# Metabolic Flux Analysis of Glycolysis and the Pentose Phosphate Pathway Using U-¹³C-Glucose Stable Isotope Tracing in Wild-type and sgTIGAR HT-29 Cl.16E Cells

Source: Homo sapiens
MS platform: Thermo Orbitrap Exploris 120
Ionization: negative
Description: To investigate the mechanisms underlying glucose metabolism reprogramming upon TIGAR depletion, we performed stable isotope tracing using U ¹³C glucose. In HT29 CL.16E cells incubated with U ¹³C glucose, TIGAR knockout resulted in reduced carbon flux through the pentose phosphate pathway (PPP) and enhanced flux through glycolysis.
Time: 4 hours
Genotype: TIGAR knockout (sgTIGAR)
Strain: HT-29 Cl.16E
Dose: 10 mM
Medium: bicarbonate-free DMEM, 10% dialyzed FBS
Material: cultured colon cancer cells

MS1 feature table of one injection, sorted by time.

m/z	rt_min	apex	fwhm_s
564.1374	4.19	9.5e5	1
260.0882	4.19	9.3e5	1
176.0096	4.19	8.7e5	2
229.0806	4.19	5.3e5	1
646.1407	4.19	5.0e5	1
271.0912	4.19	4.9e5	1
178.0066	4.19	4.7e5	1
119.0170	4.19	3.1e5	1
119.0480	4.19	2.8e5	1
472.2074	4.19	2.6e5	1
521.0744	4.19	1.8e5	2
341.0941	4.19	1.1e6	1
728.1438	4.19	4.4e5	1
685.0799	4.19	4.2e5	1
603.0774	4.19	3.9e5	1
478.0996	4.19	3.0e5	1
173.0535	4.20	1.1e6	2
626.0433	4.20	9.8e5	1
419.0627	4.20	6.8e5	1
337.0600	4.20	6.4e5	2
583.0685	4.20	5.9e5	1
747.0749	4.20	5.7e5	2
501.0657	4.20	5.0e5	1
550.0487	4.20	4.1e5	1
468.0451	4.20	4.0e5	1
386.0421	4.20	3.1e5	1
485.0031	4.20	1.3e6	4
1020.0842	4.20	1.0e6	3
403.0000	4.20	8.9e5	2
895.0180	4.20	6.6e5	2
528.9847	4.21	1.0e6	2
537.0167	4.21	1.6e6	5
554.0401	4.21	1.6e6	9
198.9755	4.21	1.3e6	2
202.0743	4.21	1.2e6	5
610.9878	4.21	8.7e5	7
283.0286	4.21	7.7e5	1
783.0258	4.21	7.2e5	3
293.0045	4.21	7.0e5	2
636.0098	4.21	4.4e5	1
364.9787	4.21	1.5e6	2
633.0619	4.21	1.2e6	7
282.9757	4.21	1.2e6	4
118.9695	4.21	1.1e6	5
937.0028	4.21	8.1e5	2
143.9914	4.21	7.8e5	2
137.7587	4.21	6.3e5	1
772.9968	4.22	1.7e6	2
388.0211	4.22	8.2e5	5
446.9817	4.22	7.4e5	2
920.5478	4.22	1.5e6	7
137.7589	4.22	7.2e5	4
619.0194	4.23	1.5e6	5
973.5285	4.23	1.4e6	1
106.7838	4.23	1.3e6	8
455.0136	4.23	1.1e6	7
447.0349	4.23	7.6e5	3
944.0067	4.23	1.2e6	2
552.0215	4.23	8.8e5	2
692.9908	4.23	7.5e5	2
124.0016	4.24	1.0e6	7
117.2580	4.24	6.8e5	4
158.2599	4.24	5.5e5	7
607.0312	4.24	9.5e5	6
88.6722	4.25	9.1e5	8
76.2561	4.25	8.1e5	7
96.7570	4.25	7.5e5	6
1014.5304	4.26	1.4e6	5
127.0013	4.26	1.1e6	8
800.0493	4.26	1.4e6	7
850.0233	4.26	1.1e6	6
879.5460	4.26	6.9e5	3
492.9902	4.27	1.5e6	12
1043.5519	4.27	1.4e6	4
932.5279	4.27	1.0e6	8
591.0246	4.27	9.0e5	12
855.0001	4.27	8.2e5	5
964.0546	4.27	5.3e5	2
891.0249	4.28	1.2e6	6
223.0128	4.28	1.1e6	7
469.0501	4.28	1.3e6	3
373.0105	4.29	1.2e6	4
283.0285	4.29	7.3e5	13
509.0216	4.29	1.6e6	14
97.6723	4.29	1.5e6	4
263.0125	4.29	5.6e5	2
528.9846	4.29	5.3e5	3
387.0425	4.30	1.8e6	5
1026.0094	4.30	9.3e5	1
308.0308	4.30	5.7e5	3
783.0260	4.30	5.3e5	3
209.0044	4.30	4.8e5	3
137.7590	4.30	4.7e5	4
905.0103	4.30	4.0e5	2
600.0309	4.30	1.6e6	3
518.0279	4.30	1.6e6	2
986.0115	4.30	1.3e6	11
354.0215	4.30	1.8e6	2
410.9872	4.30	1.8e6	15
427.0186	4.30	1.6e6	8
272.0186	4.30	6.7e5	3
436.0247	4.31	1.7e6	3
846.0401	4.31	9.0e5	2
76.2560	4.31	5.0e5	2
764.0366	4.31	1.5e6	3
99.0063	4.31	5.6e5	5
973.5293	4.32	1.6e6	2
403.0000	4.32	7.0e5	4
904.0088	4.32	1.4e6	11
822.0059	4.32	1.3e6	9
551.0097	4.32	1.0e6	2
977.0213	4.32	7.6e5	3
328.9844	4.32	6.1e5	5
650.0128	4.32	5.4e5	8
636.0097	4.32	5.2e5	8
855.0002	4.32	4.6e5	3
987.0134	4.32	4.2e5	2
882.0530	4.33	3.8e5	4
269.7910	4.33	3.6e5	2
814.0188	4.33	3.6e5	4
891.5267	4.33	4.0e5	4
732.0156	4.34	6.8e5	8
365.0315	4.34	5.0e5	8
305.0351	4.34	1.2e6	4
100.3347	4.34	2.2e5	5
905.0101	4.35	5.6e5	2
96.7570	4.35	4.2e5	2
921.0498	4.35	3.6e5	2
384.9716	4.35	2.8e5	3
305.0391	4.35	5.0e5	3
345.0154	4.35	1.3e6	15
944.5089	4.35	1.1e6	2
740.0028	4.35	1.1e6	6
387.0129	4.35	9.6e5	1
903.5071	4.35	6.1e5	4
263.0125	4.35	5.1e5	10
568.0094	4.35	4.7e5	6
387.0024	4.35	4.5e5	3
282.9758	4.35	4.4e5	4
1015.0318	4.35	3.2e5	2
780.0012	4.36	7.5e5	5
528.9847	4.36	2.9e5	4
987.0146	4.36	2.5e5	3
137.7591	4.36	2.4e5	4
223.0271	4.37	6.1e5	1
96.7571	4.37	3.1e5	2
718.0127	4.37	5.7e5	2
364.9788	4.37	5.0e5	2
813.0154	4.38	1.3e6	15
1026.0094	4.38	1.1e6	4
944.0069	4.38	1.1e6	4
862.0037	4.38	8.3e5	7
985.5100	4.38	6.9e5	1
447.0348	4.38	6.9e5	8
423.1119	4.38	5.0e5	3
1000.9823	4.38	2.6e5	5
341.1088	4.38	1.6e6	3
996.9890	4.39	6.6e5	3
1026.5122	4.39	5.6e5	5
874.4862	4.39	3.8e5	4
914.9859	4.39	6.7e5	4
410.0479	4.39	3.5e5	6
388.0210	4.39	2.2e5	2
955.9878	4.40	5.4e5	4
956.4889	4.40	3.0e5	3
201.0575	4.40	2.0e5	4
143.0216	4.40	1.6e6	2
873.9846	4.40	7.0e5	3
305.0134	4.40	4.6e5	2
915.4878	4.40	3.0e5	5
738.0600	4.40	3.6e5	4
651.0084	4.40	2.8e5	3
910.9914	4.40	2.8e5	3
149.0455	4.40	2.2e5	2
119.0543	4.40	2.0e5	4
253.2173	4.40	2.0e5	2
840.9699	4.40	1.9e5	4
611.0724	4.40	1.9e5	4
828.9895	4.40	1.7e5	3
832.9833	4.41	8.7e5	4
225.9945	4.41	6.0e5	13
791.9816	4.41	5.9e5	5
387.0424	4.41	4.3e5	2
967.9679	4.41	3.8e5	5
1037.9899	4.41	3.6e5	3
739.5008	4.41	3.1e5	4
792.4831	4.41	2.8e5	4
633.0692	4.41	2.4e5	2
1020.9503	4.41	2.3e5	2
201.0255	4.41	1.3e6	22
574.0539	4.41	3.7e5	5
885.9652	4.41	3.7e5	5
860.9951	4.41	3.2e5	5
116.0717	4.41	2.6e5	15
328.0450	4.41	2.2e5	5
751.4815	4.41	2.0e5	5
800.0158	4.41	1.9e5	3
1008.9694	4.42	7.7e5	6
112.0517	4.42	7.3e5	17
130.0874	4.42	5.5e5	8
893.9529	4.42	2.3e5	3
902.0656	4.42	1.8e5	4
833.4850	4.42	3.7e5	5
792.9846	4.42	1.7e5	3
750.9802	4.43	5.4e5	5
472.0036	4.43	4.8e5	7
492.0510	4.43	4.5e5	5
709.9786	4.43	3.6e5	6
836.9765	4.43	3.5e5	8
246.0417	4.43	1.5e6	6
926.9668	4.43	7.5e5	6
307.9975	4.43	5.2e5	10
778.9921	4.43	3.0e5	7
820.0629	4.43	2.4e5	5
938.9477	4.43	2.1e5	5
664.9831	4.43	1.8e5	2
100.0404	4.43	1.8e5	5
934.9531	4.43	1.7e5	3
143.9914	4.44	1.5e6	8
390.0006	4.44	6.1e5	11
554.0068	4.44	5.1e5	5
754.9734	4.44	4.3e5	7
88.0404	4.44	2.4e5	5
979.9488	4.44	2.1e5	3
927.4681	4.44	2.0e5	5
886.4668	4.44	1.9e5	4
762.9608	4.44	3.6e5	8
656.0569	4.44	3.5e5	5
168.9894	4.44	3.1e5	19
89.0244	4.44	4.2e5	7
856.9442	4.44	2.4e5	5
203.0232	4.44	2.3e5	9
844.9636	4.45	4.7e5	8
918.9795	4.45	3.2e5	8
803.9624	4.45	3.2e5	5
696.9890	4.45	2.8e5	6
141.0212	4.45	2.6e5	6
1032.9304	4.45	2.0e5	5
164.0387	4.45	1.4e6	6
668.9772	4.45	2.3e5	4
852.9510	4.46	1.8e5	4
143.9915	4.46	1.5e6	3
249.0163	4.46	5.1e5	4
335.1477	4.46	1.8e5	5
203.0285	4.47	8.3e5	4
217.0030	4.47	5.6e5	60
221.0307	4.47	5.5e5	3
614.9861	4.48	2.3e5	5
119.0170	4.48	8.0e5	5
91.0505	4.48	5.4e5	23
130.0874	4.48	3.4e5	5
815.9430	4.48	1.7e5	5
146.9660	4.49	1.0e6	2
201.0711	4.49	6.5e5	2
672.9704	4.49	3.7e5	9
116.9286	4.49	3.6e5	2
196.9943	4.49	2.3e5	4
223.0283	4.50	4.6e5	54
590.9675	4.50	2.2e5	7
142.0203	4.51	1.3e6	3
118.0510	4.52	1.3e6	2
119.0170	4.52	4.5e5	3
648.0464	4.52	3.9e5	2
672.0076	4.52	3.7e5	2
754.0106	4.52	2.8e5	2
836.0139	4.52	1.8e5	2
730.0494	4.52	1.7e5	2
88.0404	4.52	1.1e6	1
566.0433	4.52	5.1e5	2
484.0401	4.52	4.4e5	3
769.0212	4.52	2.4e5	2
590.0045	4.52	2.3e5	2
320.0340	4.53	7.7e5	3
402.0370	4.53	6.4e5	3
221.0307	4.53	5.8e5	2
663.0571	4.53	2.5e5	2
687.0184	4.53	2.2e5	2
83.0251	4.53	3.3e5	6
249.0163	4.53	1.8e5	3
171.0387	4.54	1.4e6	2
196.9943	4.54	8.5e5	2
238.0309	4.54	4.2e5	3
417.0480	4.54	3.9e5	2
178.9837	4.54	3.9e5	2
92.0345	4.54	3.7e5	10
215.0650	4.54	3.4e5	2
134.0472	4.54	3.1e5	12
581.0541	4.54	3.1e5	2
75.0088	4.54	3.0e5	6
154.9474	4.54	1.3e6	3
172.9579	4.54	8.9e5	2
286.0488	4.54	4.1e5	3
335.0449	4.54	3.9e5	2
499.0510	4.54	3.2e5	2
185.0544	4.54	2.9e5	2
298.1296	4.54	2.4e5	5
109.0408	4.54	2.1e5	1
253.0418	4.54	1.9e5	2
596.0649	4.54	1.7e5	2
203.0285	4.54	1.1e6	3
159.0023	4.54	9.5e5	3
116.9286	4.54	7.6e5	3
89.0244	4.54	5.4e5	3
280.0286	4.54	3.3e5	3
404.1046	4.54	2.0e5	3
232.9247	4.54	1.9e5	4
251.0633	4.55	1.8e6	2
135.0299	4.55	5.2e5	6
170.0572	4.55	5.2e5	3
200.0678	4.55	4.5e5	4
170.0435	4.55	4.4e5	3
248.0533	4.55	3.9e5	2
139.0434	4.55	3.1e5	6
416.1449	4.55	2.5e5	2
152.9958	4.55	1.8e5	2
242.0759	4.55	1.7e6	2
239.0398	4.55	1.2e6	2
167.0437	4.55	7.8e5	1
183.0606	4.55	4.4e5	4
130.0874	4.55	4.1e5	17
177.0405	4.55	3.1e5	4
124.0074	4.55	2.4e5	4
93.0458	4.55	2.3e5	5
293.0044	4.55	1.8e5	3
406.0820	4.55	1.7e5	2
211.0013	4.56	1.3e6	2
286.1021	4.56	1.3e6	2
137.0357	4.56	3.2e5	4
134.0473	4.56	3.1e5	25
487.1780	4.56	3.0e5	4
256.0915	4.56	2.7e5	2
428.0639	4.56	2.2e5	2
231.0369	4.56	2.1e5	4
136.0517	4.56	1.9e5	5
570.0882	4.56	1.8e5	2
269.0878	4.56	1.8e5	2
129.0194	4.56	1.8e5	5
233.0495	4.56	1.7e5	4
148.0719	4.56	5.4e5	1
170.0572	4.56	4.9e5	3
212.0289	4.56	4.2e5	4
85.0043	4.56	4.1e5	13
167.0438	4.57	1.6e6	1
203.0205	4.57	4.7e5	4
369.1222	4.57	2.2e5	3
363.1021	4.57	1.8e5	4
322.1133	4.57	1.6e6	3
101.0720	4.57	7.8e5	3
84.0455	4.57	5.4e5	3
112.0517	4.57	4.9e5	1
309.0681	4.57	4.2e5	5
202.0788	4.58	1.4e6	4
395.1159	4.58	9.1e5	3
563.1671	4.58	8.1e5	2
477.1190	4.58	6.9e5	3
146.0590	4.58	6.7e5	3
559.1222	4.58	5.7e5	3
125.0357	4.58	4.4e5	3
150.0787	4.58	4.3e5	3
329.0869	4.58	4.2e5	2
335.0950	4.58	2.9e5	3
581.1039	4.58	2.8e5	4
503.1461	4.58	2.2e5	2
131.0648	4.58	1.9e5	3
481.1640	4.58	1.1e6	2
149.0753	4.58	1.0e6	3
203.0866	4.58	7.5e5	4
317.1264	4.58	7.5e5	2
314.1102	4.58	6.2e5	2
645.1701	4.58	6.0e5	2
649.2150	4.58	5.0e5	2
731.2182	4.58	4.7e5	2
499.2183	4.58	4.5e5	3
727.1733	4.58	3.5e5	3
318.1297	4.58	3.4e5	3
667.1521	4.58	2.3e5	3
817.2660	4.58	2.1e5	2
723.1283	4.58	2.1e5	4
357.0769	4.58	2.0e5	4
82.0298	4.58	1.9e5	3
753.2000	4.58	1.7e5	2
585.1492	4.58	2.9e5	2
417.0980	4.58	2.9e5	3
813.2213	4.58	2.7e5	2
641.1253	4.59	3.5e5	4
499.1011	4.59	3.5e5	4
228.0683	4.59	3.3e5	4
809.1767	4.59	2.1e5	3
281.2486	4.59	1.9e5	48
249.0468	4.60	5.7e5	5
112.0517	4.60	5.6e5	2
391.0710	4.60	4.4e5	5
473.0741	4.60	3.6e5	5
116.9286	4.60	6.9e5	4
331.0500	4.60	3.8e5	5
555.0772	4.60	3.3e5	4
160.9355	4.60	3.2e5	6
413.0530	4.61	5.7e5	5
495.0562	4.61	3.6e5	4
158.9391	4.61	2.8e5	11
